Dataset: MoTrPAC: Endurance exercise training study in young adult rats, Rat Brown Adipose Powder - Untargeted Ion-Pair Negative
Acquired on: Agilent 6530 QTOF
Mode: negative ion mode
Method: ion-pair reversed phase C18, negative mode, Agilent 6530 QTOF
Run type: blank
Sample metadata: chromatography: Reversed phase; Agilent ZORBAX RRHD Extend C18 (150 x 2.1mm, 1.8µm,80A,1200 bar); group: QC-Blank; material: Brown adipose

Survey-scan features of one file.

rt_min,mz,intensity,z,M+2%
13.57,746.048,2.9e3,-,-
13.57,724.047,2.8e3,-,-
13.57,654.042,2.6e3,-,-
13.57,592.034,2.6e3,-,-
13.57,161.914,2.4e3,-,-
13.57,638.042,2.3e3,-,-
13.57,367.260,2.0e3,-,-
13.57,808.052,1.8e3,-,-
13.59,729.041,4.0e3,-,-
13.59,725.042,3.7e3,-,-
13.59,616.031,3.3e3,-,-
13.59,416.276,3.0e3,-,-
13.59,809.056,2.8e3,-,-
13.59,744.044,2.6e3,-,-
13.59,652.027,2.5e3,-,-
13.59,698.043,2.5e3,-,-
13.59,780.059,2.1e3,-,-
13.59,463.005,2.0e3,-,-
13.59,1124.211,1.9e3,-,-
13.59,867.064,1.9e3,-,-
13.59,782.066,1.9e3,-,-
13.59,831.064,1.7e3,-,-
13.59,380.998,1.5e3,-,-
13.61,737.039,3.8e3,-,-
13.61,785.056,3.4e3,1,94
13.61,726.046,2.9e3,-,-
13.61,557.025,2.8e3,-,-
13.61,690.046,2.8e3,-,-
13.61,762.051,2.7e3,-,-
13.61,618.018,2.4e3,-,-
13.61,447.134,2.1e3,-,-
13.61,566.019,1.8e3,-,-
13.61,798.043,1.8e3,-,-
13.61,814.051,1.8e3,-,-
13.61,550.014,1.8e3,-,-
13.61,552.013,1.7e3,-,-
13.61,574.013,1.7e3,-,-
13.62,719.037,4.5e3,-,-
13.62,775.047,3.2e3,1,-
13.62,642.042,3.2e3,-,-
13.62,664.355,2.7e3,-,-
13.62,706.046,2.7e3,-,-
13.62,758.050,2.5e3,-,-
13.62,845.050,2.2e3,1,-
13.62,814.064,1.8e3,-,-
13.62,853.063,1.6e3,-,-
13.62,62.987,1.6e3,-,-
13.62,126.989,1.6e3,-,-
13.62,392.988,1.5e3,-,-
13.64,157.124,4.3e3,-,-
13.64,689.032,3.8e3,-,-
13.64,721.042,3.7e3,-,-
13.64,765.045,3.5e3,1,-
13.64,537.015,3.5e3,-,-
13.64,664.034,3.4e3,-,-
13.64,581.020,3.3e3,-,-
13.64,722.046,3.1e3,-,-
13.64,763.043,3.1e3,-,-
13.64,694.048,3.1e3,-,-
13.64,716.039,2.9e3,-,-
13.64,607.019,2.9e3,-,-
13.64,710.041,2.9e3,-,-
13.64,636.034,2.7e3,-,-
13.64,609.018,2.7e3,-,-
13.64,728.042,2.6e3,-,-
13.64,826.024,2.6e3,-,-
13.64,700.044,2.6e3,-,-
13.64,790.044,2.4e3,-,-
13.64,820.057,2.2e3,-,-
13.64,848.066,1.7e3,-,-
13.66,779.049,3.2e3,-,-
13.66,869.061,2.8e3,1,-
13.66,487.001,2.6e3,-,-
13.66,656.040,2.6e3,-,-
13.66,716.049,2.6e3,-,-
13.66,812.057,2.1e3,-,-
13.66,824.057,1.9e3,-,-
13.66,792.061,1.9e3,-,-
13.66,836.059,1.8e3,-,-
13.66,816.062,1.6e3,-,-
13.66,912.764,1.5e3,1,-
13.66,862.069,1.5e3,-,-
13.67,655.026,3.5e3,-,-
13.67,430.291,3.5e3,-,-
13.67,703.037,3.3e3,-,-
13.67,673.027,3.3e3,-,-
13.67,720.041,2.9e3,-,-
13.67,696.042,2.9e3,3,-
13.67,730.045,2.9e3,-,-
13.67,712.048,2.9e3,-,-
13.67,658.044,2.7e3,-,-
13.67,539.009,2.3e3,-,-
13.67,854.056,2.2e3,-,-
13.67,790.054,2.1e3,-,-
13.67,750.056,2.0e3,-,-
13.67,827.053,2.0e3,-,-
13.67,698.103,1.9e3,-,-
13.67,840.060,1.8e3,-,-
13.67,455.008,1.7e3,-,-
13.67,847.068,1.6e3,-,-
